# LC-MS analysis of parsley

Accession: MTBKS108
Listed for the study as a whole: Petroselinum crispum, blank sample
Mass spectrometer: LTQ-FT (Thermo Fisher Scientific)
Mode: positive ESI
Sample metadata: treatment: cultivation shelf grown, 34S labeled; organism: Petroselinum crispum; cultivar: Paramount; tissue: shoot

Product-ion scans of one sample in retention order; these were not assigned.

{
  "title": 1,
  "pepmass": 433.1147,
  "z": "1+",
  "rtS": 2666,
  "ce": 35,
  "x": [223.0982, 224.8869, 271.1714, 289.2065, 325.1974, 351.2792, 388.0775, 404.7154, 414.3913, 415.3087],
  "relInt": [2, 3, 100, 2, 3, 6, 3, 3, 9, 16]
}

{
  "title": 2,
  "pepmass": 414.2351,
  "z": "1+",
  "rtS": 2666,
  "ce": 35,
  "x": [133.0880, 144.8418, 150.9086, 207.1149, 249.1470, 257.8557, 259.2265, 308.3315, 328.2221, 348.0894, 351.3945, 367.4289, 368.8337, 378.0779, 379.1801, 395.3921, 396.3465, 404.8878],
  "relInt": [5, 4, 3, 100, 3, 5, 3, 4, 18, 8, 10, 3, 5, 4, 3, 15, 21, 12]
}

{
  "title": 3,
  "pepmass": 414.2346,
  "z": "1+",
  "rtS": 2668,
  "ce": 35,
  "x": [150.8955, 166.1241, 177.1280, 207.0987, 253.8902, 265.0831, 295.1758, 320.7998, 327.0969, 328.1310, 353.2230, 353.9097, 368.2687, 369.0307, 378.1354, 395.4617, 396.3394, 396.9505],
  "relInt": [11, 4, 4, 100, 3, 5, 3, 3, 3, 12, 4, 11, 8, 7, 3, 8, 32, 5]
}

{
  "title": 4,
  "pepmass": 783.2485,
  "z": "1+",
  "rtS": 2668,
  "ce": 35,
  "x": [263.1804, 271.0177, 415.2126, 502.9617, 519.1695, 535.1028, 575.2587, 589.4493, 591.5085, 621.0124, 651.1973, 653.3694, 738.3762, 739.1455, 750.4268, 751.3247, 764.2839, 765.3815],
  "relInt": [14, 16, 14, 13, 29, 36, 11, 18, 98, 13, 79, 61, 14, 23, 48, 21, 100, 56]
}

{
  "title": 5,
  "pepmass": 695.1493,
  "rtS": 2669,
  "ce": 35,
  "x": [271.0761, 429.1503, 433.1350, 475.2640, 479.0781, 501.2121, 519.1054, 609.1710, 644.5187, 645.2967, 651.2228, 662.3399, 663.2875, 676.3921, 677.3624],
  "relInt": [100, 2, 2, 2, 2, 2, 21, 19, 3, 4, 4, 3, 3, 12, 15]
}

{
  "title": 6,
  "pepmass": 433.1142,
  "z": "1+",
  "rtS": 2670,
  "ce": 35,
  "x": [225.1188, 271.1259, 388.3052, 414.2008, 415.2970],
  "relInt": [4, 100, 4, 6, 11]
}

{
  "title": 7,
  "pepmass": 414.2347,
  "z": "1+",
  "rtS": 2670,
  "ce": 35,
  "x": [133.0786, 207.1519, 227.0832, 254.2390, 285.0466, 295.2263, 328.3589, 336.1130, 349.2753, 368.2297, 369.0940, 373.1852, 391.8234, 395.2997, 396.2916, 398.4099, 399.2958, 404.2373],
  "relInt": [21, 100, 18, 23, 18, 28, 32, 21, 25, 20, 33, 19, 21, 51, 65, 31, 43, 27]
}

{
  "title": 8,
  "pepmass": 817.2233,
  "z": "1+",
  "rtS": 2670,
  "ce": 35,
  "x": [271.1666, 272.2156, 287.1205, 317.2001, 321.0461, 339.1102, 359.1731, 461.2551, 479.1597, 520.1678, 521.1953, 522.2080, 653.2540, 654.2256, 655.2063, 784.2167, 798.4686, 799.1977],
  "relInt": [12, 7, 16, 100, 8, 38, 20, 8, 99, 16, 8, 18, 11, 32, 21, 6, 6, 21]
}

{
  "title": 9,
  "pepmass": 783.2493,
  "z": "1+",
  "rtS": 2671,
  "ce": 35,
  "x": [263.2706, 271.1698, 287.1463, 518.1984, 519.0374, 535.2441, 591.3981, 619.5015, 651.1044, 652.4113, 653.2989, 733.0532, 738.3070, 739.3924, 749.8389, 750.4975, 764.3402, 765.4241],
  "relInt": [12, 38, 16, 12, 29, 100, 60, 13, 69, 35, 52, 19, 17, 16, 20, 38, 37, 37]
}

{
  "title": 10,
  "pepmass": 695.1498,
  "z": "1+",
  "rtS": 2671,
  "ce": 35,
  "x": [271.1232, 433.1677, 475.2190, 519.1595, 609.2336, 651.1311, 676.5775, 677.3761],
  "relInt": [100, 3, 2, 22, 22, 5, 7, 8]
}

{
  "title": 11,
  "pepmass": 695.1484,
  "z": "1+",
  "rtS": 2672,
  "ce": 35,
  "x": [271.0746, 433.1859, 501.2479, 519.1481, 609.1600, 651.1700, 676.3317, 677.3030],
  "relInt": [100, 3, 2, 24, 24, 4, 4, 10]
}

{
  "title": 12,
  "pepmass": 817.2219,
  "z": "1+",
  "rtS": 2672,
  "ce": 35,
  "x": [317.1958, 321.1431, 339.1246, 359.3113, 461.2269, 478.5642, 479.2238, 493.1098, 519.2382, 521.3082, 522.2711, 637.3432, 654.2526, 655.2784, 730.3367, 763.1274, 798.4729, 799.3070],
  "relInt": [100, 11, 32, 13, 10, 10, 87, 6, 5, 11, 6, 4, 15, 19, 4, 4, 9, 9]
}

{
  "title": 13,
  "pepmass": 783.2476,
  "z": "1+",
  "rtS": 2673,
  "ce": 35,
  "x": [255.2785, 271.1460, 287.2465, 503.2516, 519.1597, 535.3045, 571.2798, 591.4146, 629.1794, 640.2300, 643.5888, 651.1678, 653.2133, 679.3825, 732.3748, 750.3973, 764.3658, 765.2808],
  "relInt": [11, 24, 8, 7, 14, 56, 9, 40, 9, 12, 8, 56, 100, 7, 8, 18, 56, 32]
}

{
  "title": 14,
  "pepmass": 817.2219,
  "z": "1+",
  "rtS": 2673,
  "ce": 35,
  "x": [287.2036, 317.1015, 318.2375, 321.2060, 339.1476, 359.2292, 383.4198, 443.0313, 461.3107, 479.1408, 480.1994, 487.1693, 493.2941, 637.1061, 655.1644, 794.6107, 799.1787, 800.3477],
  "relInt": [3, 100, 7, 12, 44, 23, 3, 3, 7, 86, 8, 3, 3, 5, 38, 2, 12, 5]
}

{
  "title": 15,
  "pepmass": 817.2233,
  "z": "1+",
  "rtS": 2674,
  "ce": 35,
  "x": [272.0739, 287.1962, 317.1716, 321.2573, 339.1209, 359.2117, 461.2025, 479.0884, 493.2724, 519.3660, 520.2366, 521.1054, 522.1826, 654.4564, 655.1862, 781.3238, 798.3683, 799.2590],
  "relInt": [4, 4, 100, 15, 52, 22, 10, 99, 4, 4, 6, 8, 10, 10, 32, 3, 6, 13]
}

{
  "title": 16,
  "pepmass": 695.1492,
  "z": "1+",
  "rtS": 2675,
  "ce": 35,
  "x": [271.1317, 272.1071, 313.2060, 433.1262, 475.2526, 519.1915, 520.1514, 609.1531, 610.2606, 651.1890, 677.1965],
  "relInt": [100, 8, 2, 3, 3, 25, 3, 24, 4, 4, 9]
}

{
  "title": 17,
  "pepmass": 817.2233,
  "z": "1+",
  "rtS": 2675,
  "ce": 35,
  "x": [287.0022, 317.1632, 318.3200, 321.2020, 339.0998, 359.1733, 373.4617, 384.1990, 425.2785, 461.2656, 479.1470, 637.1133, 655.0355, 697.4424, 781.2346, 799.1779, 800.4715],
  "relInt": [4, 100, 3, 6, 44, 15, 2, 4, 3, 9, 76, 4, 33, 2, 3, 11, 4]
}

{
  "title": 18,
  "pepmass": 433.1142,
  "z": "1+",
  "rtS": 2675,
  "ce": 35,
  "x": [226.1069, 271.1103, 272.1521, 367.1293, 415.2202, 416.1823],
  "relInt": [3, 100, 4, 2, 11, 9]
}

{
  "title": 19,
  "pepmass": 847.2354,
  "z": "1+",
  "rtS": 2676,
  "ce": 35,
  "x": [317.0775, 350.9780, 359.0400, 369.1037, 450.1852, 479.2046, 666.9272, 682.3882, 683.0999, 684.3378, 685.0925, 709.1342, 714.6965, 731.1829, 802.8570, 803.6700, 827.8705, 828.5992],
  "relInt": [70, 8, 15, 89, 7, 100, 13, 7, 7, 11, 18, 6, 19, 8, 14, 8, 13, 22]
}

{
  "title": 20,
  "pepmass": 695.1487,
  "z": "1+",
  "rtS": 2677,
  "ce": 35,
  "x": [271.1111, 272.1981, 313.2289, 433.1508, 475.1535, 519.1509, 520.2131, 609.1879, 610.2480, 651.1407, 677.2065],
  "relInt": [100, 9, 2, 3, 3, 25, 3, 25, 4, 5, 8]
}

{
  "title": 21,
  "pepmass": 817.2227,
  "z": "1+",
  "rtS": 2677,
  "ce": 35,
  "x": [285.0932, 286.9674, 317.1851, 318.2320, 321.1273, 339.1198, 359.1931, 383.2010, 425.4250, 461.3143, 479.0744, 480.1352, 637.1439, 655.2154, 692.9356, 781.3330, 799.2183, 800.4912],
  "relInt": [5, 4, 93, 4, 15, 49, 17, 6, 2, 8, 100, 4, 11, 34, 3, 4, 15, 4]
}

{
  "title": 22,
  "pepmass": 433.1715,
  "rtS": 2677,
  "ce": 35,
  "x": [225.1797, 271.1508, 276.9725, 350.6790, 386.3821, 387.2341, 405.2227, 414.4944, 415.1880],
  "relInt": [41, 100, 2, 2, 4, 3, 2, 6, 21]
}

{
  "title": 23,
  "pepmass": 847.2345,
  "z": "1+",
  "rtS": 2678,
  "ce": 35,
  "x": [303.1354, 317.0939, 351.2665, 369.2358, 461.3076, 479.1725, 625.7917, 664.3718, 682.4527, 683.3278, 685.0750, 693.3082, 709.2521, 713.2674, 766.5291, 803.4781, 828.4300, 829.2632],
  "relInt": [8, 100, 15, 39, 9, 92, 8, 7, 33, 8, 18, 6, 7, 7, 10, 12, 28, 6]
}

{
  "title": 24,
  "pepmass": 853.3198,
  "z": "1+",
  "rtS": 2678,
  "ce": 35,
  "x": [515.0042, 601.2809, 627.4388, 642.3452, 645.3126, 659.3311, 664.5850, 677.2913, 679.1082, 682.3131, 696.2836, 777.4429, 781.3821, 803.2897, 817.2536, 821.3137, 834.6450, 835.3504],
  "relInt": [3, 3, 5, 3, 3, 16, 3, 7, 5, 6, 29, 8, 4, 51, 14, 98, 18, 100]
}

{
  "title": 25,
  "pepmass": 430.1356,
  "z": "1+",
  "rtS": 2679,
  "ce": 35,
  "x": [249.0408, 253.2644, 265.9932, 315.1669, 317.2349, 331.2494, 337.1938, 355.7162, 374.3820, 385.2727, 386.1641, 388.3070, 393.2203, 395.1801, 411.2510, 412.2832, 412.9384, 420.1448],
  "relInt": [25, 71, 27, 15, 15, 14, 18, 100, 15, 58, 15, 13, 27, 18, 80, 68, 19, 14]
}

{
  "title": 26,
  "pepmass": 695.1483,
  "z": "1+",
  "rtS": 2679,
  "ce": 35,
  "x": [271.0918, 272.1058, 313.1104, 433.1655, 475.2253, 519.1862, 520.2452, 609.1732, 610.2751, 651.1770, 677.1948],
  "relInt": [100, 9, 2, 3, 3, 24, 4, 25, 4, 4, 7]
}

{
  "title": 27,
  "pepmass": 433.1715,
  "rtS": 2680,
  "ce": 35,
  "x": [167.0727, 173.0222, 183.0241, 189.8422, 225.1244, 249.2158, 271.1873, 291.3518, 341.7522, 351.2990, 368.1178, 370.3068, 375.2392, 378.8480, 386.8449, 414.3222, 415.2116, 416.2244],
  "relInt": [8, 3, 5, 3, 75, 8, 100, 6, 4, 4, 3, 5, 3, 4, 3, 10, 18, 8]
}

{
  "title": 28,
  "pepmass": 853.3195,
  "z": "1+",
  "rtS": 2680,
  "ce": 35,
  "x": [643.3934, 645.4037, 659.3943, 664.3856, 668.2768, 677.4984, 682.3871, 691.3951, 695.7248, 696.3615, 785.4316, 799.2264, 802.8732, 803.4869, 817.2089, 821.3074, 834.5947, 835.3459],
  "relInt": [6, 7, 11, 5, 6, 3, 3, 5, 4, 25, 3, 3, 9, 36, 18, 54, 7, 100]
}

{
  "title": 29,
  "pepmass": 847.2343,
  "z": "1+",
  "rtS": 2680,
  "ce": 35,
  "x": [317.1085, 329.1447, 369.2498, 435.1561, 461.1944, 467.5241, 479.1157, 555.2864, 630.0087, 683.4340, 684.7618, 685.5840, 693.7601, 802.7944, 803.5104, 810.5551, 814.2579, 828.3393],
  "relInt": [48, 10, 34, 27, 14, 12, 100, 11, 21, 14, 34, 17, 11, 39, 12, 18, 10, 23]
}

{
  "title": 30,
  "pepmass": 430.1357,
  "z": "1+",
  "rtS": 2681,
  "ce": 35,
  "x": [212.2096, 245.0054, 253.0696, 254.1181, 268.8670, 338.2814, 341.2260, 352.2759, 355.9155, 356.9613, 364.2998, 376.1938, 384.4131, 385.3431, 386.4265, 411.3318, 412.3610, 412.9987],
  "relInt": [9, 18, 75, 44, 10, 14, 17, 14, 14, 14, 10, 12, 14, 27, 12, 100, 13, 21]
}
